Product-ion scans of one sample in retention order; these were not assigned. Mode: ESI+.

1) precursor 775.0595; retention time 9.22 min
ions = [(99.0789, 398), (115.0757, 112), (117.0881, 146), (118.0945, 78), (157.1210, 310), (158.1251, 76), (206.1410, 118), (215.1648, 178), (235.1656, 77), (273.1962, 83), (429.2790, 89), (505.3363, 78), (767.0522, 68), (771.5383, 97), (772.5814, 450), (773.0854, 151), (773.5068, 101), (775.0566, 999)]

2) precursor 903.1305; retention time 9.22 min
ions = [(81.0311, 28), (115.0742, 35), (117.0893, 129), (175.1324, 60), (233.1759, 57), (853.5820, 23), (873.6128, 21), (874.1127, 21), (899.6458, 49), (899.6726, 46), (899.9565, 26), (900.0533, 25), (900.1487, 370), (900.6567, 314), (901.0801, 23), (901.1526, 149), (901.6261, 135), (903.1287, 999)]

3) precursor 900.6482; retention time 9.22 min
ions = [(87.0441, 41), (117.0890, 367), (175.1328, 267), (186.1229, 60), (233.1743, 117), (234.1863, 56), (291.2187, 48), (679.4593, 43), (795.5451, 42), (873.6064, 40), (874.6058, 44), (891.6409, 58), (897.1523, 47), (897.6729, 150), (898.1725, 161), (898.6589, 65), (899.1379, 124), (900.6504, 999)]

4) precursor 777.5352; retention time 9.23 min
ions = [(81.0310, 16), (99.0785, 50), (157.1214, 135), (175.1305, 26), (177.1168, 18), (206.1403, 48), (215.1687, 31), (233.1745, 25), (235.1602, 40), (264.1797, 29), (293.2058, 19), (322.2250, 20), (351.2473, 19), (756.5248, 18), (774.9887, 20), (775.0593, 317), (775.5598, 309), (777.5353, 999)]

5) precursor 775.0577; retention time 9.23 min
ions = [(81.0301, 70), (99.0791, 227), (101.0941, 74), (117.0897, 105), (157.1205, 289), (175.1316, 75), (177.1196, 64), (206.1405, 147), (215.1644, 120), (233.1734, 75), (235.1609, 110), (293.2043, 85), (351.2449, 60), (766.5449, 81), (771.5590, 71), (772.5848, 131), (773.0816, 180), (775.0575, 999)]

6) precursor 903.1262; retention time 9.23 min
ions = [(115.0739, 20), (117.0887, 88), (175.1310, 40), (176.1354, 15), (186.1218, 22), (233.1764, 28), (244.1647, 39), (331.2244, 16), (389.2508, 18), (737.4973, 14), (899.1226, 17), (899.1557, 17), (899.6794, 50), (900.1481, 308), (900.6512, 274), (901.1476, 199), (901.6191, 99), (903.1287, 999)]

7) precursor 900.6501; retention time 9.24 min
ions = [(99.0783, 75), (115.0746, 43), (117.0898, 446), (175.1323, 290), (186.1228, 84), (215.1422, 56), (233.1743, 190), (273.1840, 44), (291.2202, 78), (487.3236, 77), (563.3813, 43), (734.5291, 52), (891.6392, 54), (897.6719, 202), (898.1731, 150), (898.6602, 79), (899.1429, 148), (900.6493, 999)]

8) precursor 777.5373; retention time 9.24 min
ions = [(81.0289, 23), (87.0424, 16), (99.0792, 50), (117.0898, 22), (157.1214, 68), (158.1253, 16), (175.1328, 19), (206.1389, 45), (215.1631, 22), (233.1738, 19), (235.1618, 40), (264.1823, 21), (293.2035, 26), (773.5751, 23), (774.0781, 14), (775.0613, 356), (775.5599, 300), (777.5359, 999)]

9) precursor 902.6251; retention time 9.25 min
ions = [(81.0293, 18), (117.0897, 78), (175.1332, 87), (215.1442, 21), (233.1753, 37), (291.2130, 15), (505.3347, 15), (621.4183, 23), (898.6721, 24), (899.1413, 32), (899.6497, 30), (900.1495, 223), (900.6503, 323), (902.6263, 999)]

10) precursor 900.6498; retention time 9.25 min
ions = [(99.0789, 61), (117.0894, 353), (175.1325, 215), (215.1445, 58), (233.1759, 125), (273.1880, 56), (291.2174, 58), (447.3004, 47), (563.3769, 48), (734.5316, 74), (795.5410, 45), (891.6443, 58), (892.1553, 53), (897.6679, 199), (898.1670, 165), (898.6697, 109), (899.1490, 139), (900.6508, 999)]

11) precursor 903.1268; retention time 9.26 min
ions = [(117.0897, 64), (175.1330, 68), (215.1452, 20), (233.1737, 32), (244.1633, 15), (892.1309, 14), (899.1354, 21), (899.6428, 30), (900.1470, 344), (900.6501, 326), (901.1497, 223), (903.1283, 999)]

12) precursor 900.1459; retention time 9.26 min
ions = [(81.0296, 107), (99.0807, 71), (117.0890, 340), (175.1314, 269), (186.1192, 51), (215.1446, 46), (233.1732, 194), (255.1594, 40), (291.2185, 93), (302.2035, 45), (331.2079, 64), (447.2906, 48), (734.5270, 55), (891.6308, 48), (892.1360, 54), (897.6683, 186), (898.1744, 238), (900.1478, 999)]

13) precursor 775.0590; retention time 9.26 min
ions = [(99.0784, 144), (100.0819, 55), (101.0952, 55), (117.0898, 111), (157.1223, 421), (158.1241, 55), (175.1308, 107), (177.1188, 49), (206.1403, 160), (215.1636, 119), (233.1757, 75), (235.1585, 113), (264.1804, 77), (293.1988, 58), (756.5107, 71), (772.5801, 143), (773.0821, 126), (775.0582, 999)]

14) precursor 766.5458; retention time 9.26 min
ions = [(81.0298, 203), (99.0796, 536), (101.0953, 158), (117.0890, 236), (157.1220, 756), (175.1314, 151), (177.1189, 214), (206.1409, 273), (215.1625, 208), (235.1592, 192), (264.1829, 211), (762.5129, 281), (763.0123, 593), (763.5137, 309), (764.0173, 186), (764.1904, 683), (764.5276, 999), (764.8625, 666)]

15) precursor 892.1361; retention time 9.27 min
ions = [(81.0289, 84), (101.0947, 74), (115.0746, 130), (117.0899, 999), (175.1315, 668), (176.1364, 75), (186.1241, 285), (215.1453, 157), (233.1736, 458), (234.1772, 112), (244.1665, 282), (273.1889, 178), (291.2168, 216), (302.2094, 118), (331.2295, 84), (349.2581, 73), (360.2513, 75), (889.6647, 104)]

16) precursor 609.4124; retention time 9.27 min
ions = [(81.0292, 95), (117.0889, 214), (157.1028, 24), (175.1313, 70), (186.1217, 124), (215.1443, 37), (233.1718, 51), (244.1650, 61), (247.8316, 37), (248.1638, 30), (267.1773, 45), (273.1847, 42), (286.8580, 34), (291.2161, 35), (302.2057, 28), (389.2482, 54), (607.4786, 30), (609.4130, 999)]

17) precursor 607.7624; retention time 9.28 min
ions = [(81.0299, 767), (117.0889, 999), (157.1033, 372), (175.1317, 788), (186.1246, 879), (215.1476, 607), (233.1748, 456), (244.1641, 637), (247.8296, 201), (248.1593, 242), (267.1814, 450), (273.1865, 384), (313.2005, 228), (389.2487, 235), (429.2838, 191), (563.3760, 198), (605.4351, 193), (605.4643, 238)]

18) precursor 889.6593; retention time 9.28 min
ions = [(81.0297, 100), (99.0785, 106), (101.0951, 101), (115.0734, 157), (117.0898, 999), (175.1325, 794), (176.1353, 101), (186.1234, 220), (215.1448, 292), (233.1742, 588), (244.1655, 360), (273.1877, 232), (291.2153, 237), (302.2080, 197), (313.1978, 80), (331.2297, 107), (887.6008, 293), (888.1071, 193)]

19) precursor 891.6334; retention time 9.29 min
ions = [(81.0304, 97), (99.0780, 61), (101.0959, 83), (115.0740, 117), (117.0898, 999), (175.1321, 697), (176.1340, 60), (186.1224, 246), (215.1448, 258), (233.1747, 430), (244.1656, 319), (273.1862, 163), (291.2151, 172), (302.2078, 161), (331.2291, 88), (349.2593, 89), (887.6011, 117), (888.1075, 183)]

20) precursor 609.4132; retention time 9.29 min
ions = [(81.0294, 76), (99.0808, 21), (117.0895, 151), (175.1331, 64), (186.1225, 83), (215.1436, 73), (233.1743, 33), (244.1689, 64), (247.8318, 65), (248.1664, 26), (267.1763, 36), (273.1891, 36), (302.2034, 24), (313.2004, 27), (331.2238, 35), (389.2495, 24), (447.2906, 28), (609.4150, 999)]

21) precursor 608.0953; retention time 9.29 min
ions = [(81.0295, 380), (87.0412, 136), (99.0797, 134), (101.0955, 173), (115.0733, 134), (117.0894, 999), (157.1014, 133), (175.1314, 471), (186.1240, 530), (215.1467, 353), (233.1726, 366), (244.1630, 242), (247.8282, 436), (267.1775, 277), (302.2086, 224), (306.2075, 161), (389.2501, 253), (605.4156, 158)]

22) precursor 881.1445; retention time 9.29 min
ions = [(87.0426, 136), (99.0802, 124), (101.0941, 69), (115.0745, 131), (117.0900, 999), (118.0924, 81), (157.1210, 81), (159.1382, 52), (175.1324, 755), (204.1523, 228), (233.1740, 671), (234.1752, 70), (262.1957, 149), (291.2166, 187), (292.2177, 78), (349.2567, 123), (407.2952, 66), (523.3822, 57)]

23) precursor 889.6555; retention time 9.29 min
ions = [(81.0294, 83), (99.0789, 99), (115.0738, 146), (117.0895, 999), (175.1323, 707), (186.1238, 210), (215.1427, 252), (233.1738, 403), (244.1667, 311), (270.7096, 77), (273.1870, 235), (291.2145, 124), (302.2077, 197), (331.2260, 76), (886.5920, 111), (887.5994, 243), (888.1020, 231), (889.6605, 114)]

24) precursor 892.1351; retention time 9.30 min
ions = [(81.0302, 110), (87.0425, 75), (99.0789, 75), (101.0949, 146), (115.0745, 162), (117.0897, 999), (175.1318, 789), (176.1350, 73), (186.1237, 227), (215.1453, 314), (233.1739, 447), (244.1650, 265), (273.1854, 236), (291.2156, 158), (302.2074, 158), (302.7091, 82), (888.1042, 102), (888.5967, 81)]

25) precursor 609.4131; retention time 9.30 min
ions = [(81.0298, 75), (117.0903, 143), (175.1320, 56), (186.1243, 117), (215.1440, 60), (233.1738, 42), (244.1649, 63), (247.8295, 24), (267.1777, 24), (273.1779, 23), (291.2131, 26), (313.1958, 25), (371.2388, 21), (389.2509, 19), (438.2961, 21), (563.3789, 20), (607.7599, 26), (609.4128, 999)]

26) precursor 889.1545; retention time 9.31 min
ions = [(81.0295, 126), (99.0785, 94), (101.0943, 115), (115.0743, 152), (117.0900, 999), (175.1320, 677), (186.1235, 182), (215.1437, 225), (233.1740, 468), (244.1649, 239), (273.1868, 249), (291.2152, 180), (302.2078, 157), (331.2285, 129), (885.6271, 88), (886.5986, 101), (887.0981, 102), (887.6036, 402)]

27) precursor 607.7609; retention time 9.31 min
ions = [(81.0300, 539), (99.0792, 284), (117.0907, 999), (157.1016, 246), (175.1319, 551), (186.1238, 715), (215.1437, 420), (233.1745, 365), (244.1659, 563), (247.8294, 314), (248.1644, 228), (267.1738, 396), (273.1896, 472), (291.2192, 238), (302.2061, 239), (313.1971, 189), (447.2944, 201), (563.3817, 244)]

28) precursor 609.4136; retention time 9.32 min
ions = [(81.0296, 89), (115.0761, 20), (117.0896, 104), (157.1044, 22), (175.1321, 112), (186.1226, 102), (215.1453, 52), (233.1739, 59), (244.1635, 46), (247.8268, 39), (267.1747, 33), (273.1897, 33), (291.2167, 23), (305.8688, 25), (313.1991, 29), (380.2509, 33), (505.3386, 25), (609.4139, 999)]

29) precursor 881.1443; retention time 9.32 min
ions = [(87.0421, 199), (99.0794, 142), (101.0962, 114), (115.0737, 277), (117.0894, 999), (118.0940, 75), (157.1213, 120), (159.1391, 72), (175.1322, 825), (176.1379, 72), (204.1532, 320), (233.1741, 699), (234.1756, 79), (262.1964, 157), (291.2171, 350), (320.2363, 63), (349.2575, 201), (407.3024, 71)]

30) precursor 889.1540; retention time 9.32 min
ions = [(87.0429, 100), (99.0798, 130), (101.0949, 112), (115.0744, 200), (117.0898, 999), (175.1320, 718), (186.1232, 251), (215.1439, 318), (233.1745, 492), (244.1656, 218), (273.1866, 268), (291.2175, 144), (302.2069, 170), (331.2203, 96), (885.6300, 92), (886.5958, 156), (887.1000, 129), (887.6004, 435)]

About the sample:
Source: Homo sapiens
MS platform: maXis
Study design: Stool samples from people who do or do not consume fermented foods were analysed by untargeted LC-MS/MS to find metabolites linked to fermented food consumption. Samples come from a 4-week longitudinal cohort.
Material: feces
Dataset: Danone fermentation study
